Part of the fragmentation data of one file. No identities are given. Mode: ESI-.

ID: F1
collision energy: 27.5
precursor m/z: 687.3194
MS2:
(61.988,100.0)

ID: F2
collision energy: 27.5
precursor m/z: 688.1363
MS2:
(61.988,7.2)
(151.003,12.8)
(178.999,6.8)
(243.031,7.1)
(255.030,25.5)
(271.025,53.2)
(300.028,91.7)
(301.035,37.4)
(625.141,100.0)
(626.144,15.4)

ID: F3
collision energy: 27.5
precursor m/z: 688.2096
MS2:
(61.988,100.0)

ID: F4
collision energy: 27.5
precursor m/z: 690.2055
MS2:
(61.988,14.9)
(481.154,6.5)
(495.167,11.7)
(551.194,31.4)
(552.198,8.3)
(595.183,4.1)
(627.210,100.0)
(628.212,24.5)
(630.211,6.7)

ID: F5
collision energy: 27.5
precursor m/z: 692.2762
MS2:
(61.988,100.0)

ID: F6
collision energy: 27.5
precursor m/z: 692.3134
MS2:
(61.988,100.0)

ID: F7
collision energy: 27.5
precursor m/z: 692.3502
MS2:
(61.988,100.0)

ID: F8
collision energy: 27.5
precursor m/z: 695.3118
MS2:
(59.014,100.0)
(78.959,12.7)
(695.312,51.0)

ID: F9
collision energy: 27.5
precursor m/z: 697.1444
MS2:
(73.029,4.2)
(99.926,11.1)
(116.929,100.0)
(117.019,6.2)
(117.929,4.9)

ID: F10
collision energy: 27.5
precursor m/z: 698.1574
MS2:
(61.988,100.0)
(227.035,21.7)
(255.030,44.7)
(256.035,5.6)
(283.024,7.1)
(284.033,62.4)
(285.039,22.8)
(635.161,70.8)
(636.164,12.3)

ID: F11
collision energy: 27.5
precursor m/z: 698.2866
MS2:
(61.988,100.0)

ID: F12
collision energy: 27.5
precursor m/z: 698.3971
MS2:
(61.988,100.0)

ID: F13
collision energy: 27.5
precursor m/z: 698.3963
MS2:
(61.988,100.0)

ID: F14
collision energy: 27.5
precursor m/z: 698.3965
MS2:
(61.988,100.0)

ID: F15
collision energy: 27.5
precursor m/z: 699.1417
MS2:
(60.993,18.2)
(88.988,100.0)
(227.035,4.8)
(255.030,6.8)
(284.032,8.3)
(285.040,15.1)
(609.146,21.1)
(610.152,4.3)

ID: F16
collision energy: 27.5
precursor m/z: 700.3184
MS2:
(61.988,100.0)

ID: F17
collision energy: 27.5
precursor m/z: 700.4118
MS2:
(61.988,100.0)

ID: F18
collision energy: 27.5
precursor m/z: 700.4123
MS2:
(61.988,100.0)

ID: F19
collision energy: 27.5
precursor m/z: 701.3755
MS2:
(59.014,6.7)
(183.139,6.1)
(211.134,100.0)
(212.137,5.0)
(447.223,7.6)

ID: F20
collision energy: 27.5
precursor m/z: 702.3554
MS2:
(61.988,100.0)

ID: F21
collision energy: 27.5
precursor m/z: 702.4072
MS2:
(61.988,100.0)

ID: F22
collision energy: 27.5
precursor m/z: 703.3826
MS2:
(53.909,17.7)
(61.988,100.0)
(70.971,31.1)
(70.975,40.1)
(71.920,18.6)
(159.092,19.9)
(277.220,24.2)
(295.217,24.4)

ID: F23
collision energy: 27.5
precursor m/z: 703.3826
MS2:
(61.988,100.0)
(119.991,29.7)
(178.884,26.2)
(258.287,29.2)

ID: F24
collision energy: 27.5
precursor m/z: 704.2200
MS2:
(61.988,100.0)

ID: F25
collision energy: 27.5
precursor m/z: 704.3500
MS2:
(61.988,100.0)

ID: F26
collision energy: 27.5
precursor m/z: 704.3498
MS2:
(61.988,100.0)

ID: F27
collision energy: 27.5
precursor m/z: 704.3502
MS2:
(61.988,100.0)

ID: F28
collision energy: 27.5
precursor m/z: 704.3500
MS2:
(61.988,100.0)

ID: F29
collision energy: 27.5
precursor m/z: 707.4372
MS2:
(183.139,6.4)
(211.134,100.0)
(212.137,6.0)
(253.093,7.3)
(277.217,50.9)
(278.221,5.3)

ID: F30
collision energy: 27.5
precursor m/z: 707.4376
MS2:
(183.139,6.5)
(211.134,100.0)
(212.137,6.4)
(253.093,6.7)
(277.217,57.9)
(278.221,5.8)

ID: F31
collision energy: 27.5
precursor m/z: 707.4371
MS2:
(183.139,6.4)
(211.134,100.0)
(212.137,6.4)
(253.093,8.0)
(277.217,64.0)
(278.221,6.0)

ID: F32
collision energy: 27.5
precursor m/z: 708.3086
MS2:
(61.988,100.0)

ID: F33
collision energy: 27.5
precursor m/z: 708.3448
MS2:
(61.988,100.0)

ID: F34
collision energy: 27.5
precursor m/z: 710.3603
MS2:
(61.988,100.0)

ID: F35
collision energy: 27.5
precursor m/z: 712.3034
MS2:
(61.988,100.0)

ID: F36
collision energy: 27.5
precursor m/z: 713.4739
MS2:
(61.988,0.7)
(179.035,0.6)
(677.499,3.3)
(678.501,0.5)
(713.473,100.0)

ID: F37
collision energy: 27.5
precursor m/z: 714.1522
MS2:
(61.988,100.0)
(227.035,18.7)
(229.049,4.2)
(255.030,39.0)
(256.036,5.1)
(283.025,7.2)
(284.033,49.4)
(285.040,36.0)
(651.156,67.4)
(652.160,11.0)

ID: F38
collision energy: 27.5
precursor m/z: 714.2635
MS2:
(61.988,100.0)

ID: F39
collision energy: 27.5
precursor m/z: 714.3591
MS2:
(61.988,100.0)

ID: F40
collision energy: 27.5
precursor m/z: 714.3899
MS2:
(61.988,100.0)

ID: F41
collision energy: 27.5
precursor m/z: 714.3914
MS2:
(61.988,100.0)

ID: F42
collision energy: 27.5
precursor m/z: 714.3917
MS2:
(61.988,100.0)

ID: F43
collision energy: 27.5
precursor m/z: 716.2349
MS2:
(61.988,100.0)

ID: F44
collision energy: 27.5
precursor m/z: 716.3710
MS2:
(61.988,100.0)

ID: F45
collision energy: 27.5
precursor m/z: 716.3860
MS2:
(61.988,100.0)

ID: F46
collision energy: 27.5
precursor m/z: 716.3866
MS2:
(61.988,100.0)

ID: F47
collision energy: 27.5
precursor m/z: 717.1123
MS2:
(61.988,100.0)
(99.926,8.0)
(115.921,7.2)
(116.929,7.4)

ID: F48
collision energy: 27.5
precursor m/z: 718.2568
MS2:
(61.988,100.0)

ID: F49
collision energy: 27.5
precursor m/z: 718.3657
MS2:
(61.988,100.0)

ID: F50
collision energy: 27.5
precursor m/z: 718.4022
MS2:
(61.988,100.0)

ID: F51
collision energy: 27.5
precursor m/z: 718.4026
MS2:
(61.988,100.0)

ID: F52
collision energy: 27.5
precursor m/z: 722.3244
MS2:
(61.988,100.0)

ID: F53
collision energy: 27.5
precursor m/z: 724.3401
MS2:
(61.988,100.0)

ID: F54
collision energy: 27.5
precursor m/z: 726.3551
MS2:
(61.988,100.0)

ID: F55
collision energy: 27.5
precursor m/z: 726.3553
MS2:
(61.988,100.0)

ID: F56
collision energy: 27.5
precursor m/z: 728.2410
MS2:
(61.988,100.0)

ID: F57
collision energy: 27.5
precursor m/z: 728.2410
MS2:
(61.988,100.0)

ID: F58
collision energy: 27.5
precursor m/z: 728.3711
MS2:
(61.988,100.0)

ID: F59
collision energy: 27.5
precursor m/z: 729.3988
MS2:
(61.988,100.0)
(79.957,21.0)
(197.118,26.2)
(277.217,29.6)
(279.233,27.6)
(288.142,25.6)
(310.754,21.7)
(435.508,22.4)
(721.739,26.1)

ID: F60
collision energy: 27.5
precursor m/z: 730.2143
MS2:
(61.988,100.0)
(119.050,10.9)
(163.040,9.6)
(667.217,4.6)

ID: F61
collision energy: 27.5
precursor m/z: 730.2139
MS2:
(61.988,100.0)
(667.218,5.3)

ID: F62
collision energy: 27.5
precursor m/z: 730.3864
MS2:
(61.988,100.0)

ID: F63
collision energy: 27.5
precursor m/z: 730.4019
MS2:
(61.988,100.0)

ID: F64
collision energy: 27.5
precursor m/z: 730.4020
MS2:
(61.988,100.0)

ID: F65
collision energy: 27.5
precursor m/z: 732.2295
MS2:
(61.988,100.0)
(165.056,18.7)
(166.059,5.5)

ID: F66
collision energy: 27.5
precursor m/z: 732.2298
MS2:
(61.988,100.0)
(88.988,5.7)
(119.050,4.9)
(163.040,6.5)

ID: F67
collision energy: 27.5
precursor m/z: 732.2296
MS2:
(61.988,100.0)
(165.056,18.3)
(166.059,5.2)

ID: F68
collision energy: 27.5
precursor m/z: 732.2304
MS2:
(61.988,100.0)

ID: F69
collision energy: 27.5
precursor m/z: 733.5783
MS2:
(277.217,8.5)
(455.353,100.0)
(456.356,19.3)

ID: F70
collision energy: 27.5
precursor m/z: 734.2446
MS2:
(61.988,100.0)

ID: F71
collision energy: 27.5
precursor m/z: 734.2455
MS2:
(61.988,100.0)

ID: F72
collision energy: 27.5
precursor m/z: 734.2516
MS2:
(61.988,100.0)

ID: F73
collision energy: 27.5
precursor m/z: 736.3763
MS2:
(61.988,100.0)

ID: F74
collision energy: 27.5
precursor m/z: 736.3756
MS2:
(61.988,100.0)

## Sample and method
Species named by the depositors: Arundina graminifolia
MS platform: Q Exactive
Study: Reference metabolome of Arundina graminifolia, several tissues, redundant spectra removed
